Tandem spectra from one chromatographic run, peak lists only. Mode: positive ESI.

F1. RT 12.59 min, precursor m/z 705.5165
158.9615 5%
172.1152 6%
226.9490 11%
250.1786 5%
281.9050 7%
310.8370 6%
327.2247 4%
347.2818 4%
381.2995 5%
563.5389 5%
564.5344 4%
637.4713 5%
663.1861 5%
682.1910 6%
701.4065 5%
702.4241 5%
703.3475 6%
705.5114 100%

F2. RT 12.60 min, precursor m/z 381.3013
105.0725 4%
109.1016 3%
124.9979 4%
131.0026 5%
156.9755 4%
171.0126 3%
190.9074 4%
199.0268 3%
220.9133 3%
229.0715 4%
305.1302 4%
331.2058 3%
332.8231 3%
349.2243 3%
365.3387 4%
378.8045 4%
379.2933 3%
381.2981 100%

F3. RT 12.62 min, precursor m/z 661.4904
135.0053 7%
151.1288 7%
167.9192 8%
184.8976 6%
203.1754 6%
264.2654 7%
264.9621 6%
332.2895 8%
353.3042 6%
361.1019 7%
421.8948 6%
500.8456 6%
500.9747 6%
600.3227 6%
627.3864 6%
646.6163 8%
659.3790 7%
661.4854 100%

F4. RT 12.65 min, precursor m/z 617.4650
125.9877 12%
247.9267 12%
283.2062 15%
290.9265 18%
296.9191 15%
329.9681 18%
331.9739 14%
343.8929 13%
373.9663 17%
417.8657 13%
435.9867 22%
471.2416 11%
475.9951 13%
492.8430 11%
540.0072 19%
557.1491 17%
597.3665 15%
617.4568 100%

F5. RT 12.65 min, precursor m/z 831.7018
104.1086 19%
109.1057 16%
146.9813 14%
158.9665 20%
184.0725 100%
226.9438 16%
252.8772 17%
270.9662 18%
283.9938 13%
421.8294 13%
432.8839 18%
445.9035 14%
478.3448 16%
480.3709 13%
563.1412 13%
652.5914 65%
687.6337 14%
776.5969 20%

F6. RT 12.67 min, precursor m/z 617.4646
207.9577 8%
252.0804 10%
270.9171 10%
270.9794 9%
272.9650 9%
290.9313 18%
292.9137 11%
331.9644 8%
341.8845 8%
346.1183 9%
410.8639 12%
416.9469 8%
435.3015 9%
540.0061 24%
557.1609 11%
567.8978 9%
577.1836 11%
617.4589 100%

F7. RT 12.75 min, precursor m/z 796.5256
135.0002 18%
146.9790 16%
184.0715 100%
207.9980 17%
216.9264 18%
234.8914 20%
243.9425 19%
278.9224 16%
294.9234 18%
388.8446 17%
416.9430 21%
437.2012 24%
451.2019 18%
597.2890 30%
645.5870 18%
721.1617 26%
738.3762 18%
794.0898 18%

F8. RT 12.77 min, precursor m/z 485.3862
107.9634 14%
148.9326 10%
184.0895 11%
201.1044 11%
208.8744 9%
216.9147 12%
217.9536 11%
226.9440 11%
232.2120 14%
240.1852 10%
280.8970 9%
306.2751 10%
354.3195 11%
438.7716 12%
439.2595 11%
445.2696 9%
465.3462 12%
485.3822 100%

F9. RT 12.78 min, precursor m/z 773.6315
158.9566 17%
174.9573 20%
184.0702 59%
197.2283 20%
200.9579 16%
226.9455 22%
296.9023 18%
307.2546 20%
316.9441 18%
339.2937 20%
388.8997 17%
447.9108 19%
489.3452 35%
504.9655 19%
522.8123 20%
604.5143 20%
709.7172 18%
773.6268 100%

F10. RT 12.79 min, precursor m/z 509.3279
133.0861 14%
166.9383 15%
200.9521 12%
271.1501 15%
298.2482 19%
360.9361 13%
373.1942 14%
373.9790 14%
421.3356 16%
443.8767 13%
465.2735 12%
467.3665 17%
478.7635 18%
506.5457 13%
507.2984 12%
507.3298 22%
507.3853 13%
509.3231 100%

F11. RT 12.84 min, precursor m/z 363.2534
158.9638 59%
159.9669 86%
161.1319 80%
178.0029 48%
184.8842 61%
206.8887 52%
223.1315 44%
226.9532 65%
251.1272 100%
252.1286 58%
302.1855 54%
323.1962 41%
324.3242 57%
360.9131 42%
361.3594 51%

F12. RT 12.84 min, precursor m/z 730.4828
166.9227 4%
226.9539 6%
244.9806 4%
254.1354 5%
306.2833 5%
308.3020 5%
342.8826 6%
447.0434 6%
447.1024 4%
540.4183 4%
591.5671 15%
592.5708 6%
660.6034 6%
663.2274 5%
726.5055 5%
727.5496 5%
728.4895 4%
730.4731 100%

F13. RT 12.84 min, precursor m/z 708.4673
135.0054 3%
169.1129 4%
200.9520 4%
336.2266 4%
363.2490 5%
369.2799 4%
461.7511 4%
485.3348 4%
488.8090 5%
507.3115 4%
540.8764 5%
555.4136 4%
563.2645 4%
563.5352 4%
583.3634 4%
644.0029 3%
706.8886 5%
708.4609 100%

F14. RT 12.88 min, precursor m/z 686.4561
135.0018 1%
166.0958 2%
184.0706 2%
226.9508 1%
233.1774 2%
256.9127 1%
281.1705 2%
362.9195 2%
430.2879 1%
441.2932 1%
549.1885 1%
573.3510 1%
618.9067 1%
624.4891 1%
673.7502 2%
684.4130 2%
684.5347 2%
686.4493 100%

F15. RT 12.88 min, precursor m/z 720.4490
184.0729 13%
195.1712 13%
270.9814 17%
310.9319 13%
381.9024 13%
577.5549 35%
578.5514 22%
579.5641 15%
584.9017 13%
686.0383 14%
686.4500 100%
686.9466 32%
687.4568 49%
687.9549 22%
688.9438 15%
716.9620 15%
717.4722 13%
718.5713 36%

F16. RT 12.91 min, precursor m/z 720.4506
184.0741 24%
226.9558 12%
308.3060 12%
365.1295 13%
365.8981 13%
366.1342 14%
442.1671 13%
447.8305 12%
505.8645 13%
577.5533 44%
578.5513 29%
686.4467 100%
686.9573 31%
687.4600 21%
687.9685 12%
688.4484 14%
697.9428 12%
718.5818 15%

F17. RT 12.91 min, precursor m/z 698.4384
210.1187 11%
254.9482 10%
274.8590 9%
280.9335 10%
280.9602 11%
294.9344 10%
311.2906 9%
364.7763 9%
430.9196 14%
447.9106 12%
663.7809 12%
664.4365 100%
664.6939 13%
664.9421 71%
665.4430 50%
665.4870 15%
665.9337 15%
675.9368 9%

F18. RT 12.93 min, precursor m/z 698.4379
216.9218 13%
226.9434 11%
239.2359 10%
313.2135 11%
318.1107 11%
326.8846 15%
424.9137 12%
496.4384 10%
628.3312 11%
630.7530 10%
664.3678 13%
664.4469 100%
664.5730 11%
664.9457 77%
665.4454 56%
675.4351 11%
695.4449 11%
696.4534 10%

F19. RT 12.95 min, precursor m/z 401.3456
125.0593 9%
136.1252 10%
155.0921 9%
177.1714 10%
184.0748 11%
185.0804 9%
191.1399 9%
200.1503 9%
201.1684 9%
264.2785 10%
268.2697 9%
271.2115 9%
285.2645 10%
326.9961 9%
358.0080 9%
365.3269 25%
383.3507 11%
401.3496 100%

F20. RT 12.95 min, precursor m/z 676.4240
233.9154 9%
362.8556 7%
387.1400 8%
472.9066 13%
474.9403 8%
477.3331 7%
534.3401 8%
633.0211 8%
642.4348 100%
642.9389 67%
643.4415 33%
643.9410 15%
644.4310 10%
654.4656 7%
654.7355 8%
654.9290 8%
667.9810 7%
674.3537 9%

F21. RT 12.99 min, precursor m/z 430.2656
151.0375 8%
158.9651 15%
204.9232 9%
216.9227 9%
226.9530 20%
227.9529 10%
228.9625 10%
265.2534 13%
272.1761 12%
358.3117 100%
359.3154 19%
370.2930 9%
394.2859 15%
395.2877 10%
407.3115 10%
427.7241 17%
428.2264 10%
430.2616 53%

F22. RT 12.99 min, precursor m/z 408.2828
95.0846 9%
121.1028 10%
147.1145 11%
184.0741 75%
184.1745 15%
226.2159 14%
235.2386 10%
264.2717 27%
265.2704 18%
301.2918 11%
319.3022 91%
320.3063 18%
334.7683 9%
336.3291 100%
337.3320 28%
372.3078 12%
374.2996 10%
408.2857 18%

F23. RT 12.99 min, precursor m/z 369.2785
161.1386 6%
184.8942 13%
219.2151 13%
231.0209 11%
238.9127 11%
249.2567 11%
264.2981 8%
284.1345 12%
314.1473 11%
323.3211 10%
324.2701 7%
327.2217 10%
367.1479 15%
367.2318 8%
367.3157 8%
369.2813 100%

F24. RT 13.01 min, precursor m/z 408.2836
109.0984 10%
112.0840 10%
119.0863 12%
120.0851 11%
124.9983 21%
135.0032 15%
135.1164 11%
184.0740 62%
264.2675 51%
273.1823 11%
301.2899 22%
319.3018 47%
336.3251 100%
337.3271 18%
342.8680 15%
369.2719 17%
372.2999 23%
406.1475 13%

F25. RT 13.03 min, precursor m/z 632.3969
224.1019 16%
226.9532 67%
287.1185 18%
351.2023 14%
365.4456 20%
427.8847 21%
430.9331 16%
498.9077 15%
527.1262 14%
576.8831 18%
598.3963 100%
598.8421 19%
598.8935 77%
599.4053 42%
600.4064 20%
612.4725 14%
613.4382 15%
629.4427 29%

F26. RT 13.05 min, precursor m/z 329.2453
135.0016 12%
177.1384 10%
192.1856 9%
193.1994 10%
202.1246 8%
217.1933 8%
250.2639 7%
258.8687 8%
268.2607 7%
271.2516 9%
282.2361 7%
284.1753 7%
285.2910 9%
286.2840 9%
289.2583 10%
327.2220 9%
327.3405 10%
329.2431 100%

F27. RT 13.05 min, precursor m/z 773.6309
109.1007 6%
141.1650 5%
184.0731 13%
195.0991 12%
301.9024 4%
329.2434 6%
467.3764 5%
489.3528 17%
490.3456 4%
493.3502 4%
495.4093 7%
517.3893 9%
518.3840 7%
536.3410 4%
579.5342 7%
580.5472 6%
771.6216 4%
773.6239 100%

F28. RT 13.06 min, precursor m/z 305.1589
212.2358 11%
213.1617 9%
268.1238 13%
285.2764 11%
303.1382 9%
305.1568 100%

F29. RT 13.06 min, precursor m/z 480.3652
158.9542 19%
194.1605 20%
217.0965 24%
298.1553 19%
315.2281 21%
315.9175 20%
326.1835 23%
374.2097 22%
393.9357 17%
441.2708 22%
460.3155 16%
462.4272 19%
477.1708 16%
477.3351 75%
477.3955 35%
477.4360 16%
478.3395 54%
480.3589 100%

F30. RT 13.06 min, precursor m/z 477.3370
109.0975 13%
135.0031 14%
150.1354 15%
161.0234 13%
165.0843 13%
281.1572 10%
295.2141 13%
377.2457 13%
381.2804 12%
417.3700 11%
433.3422 12%
434.3017 13%
474.2972 12%
474.3362 11%
474.4000 13%
475.3212 78%
475.3850 31%
477.3340 100%

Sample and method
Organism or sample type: Actinomyces naeslundii
Instrument: maXis
This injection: material: bacterial culture extract; medium: SHI medium; time: 5 h
Dataset: Actinomyces naeslundi oral isolate
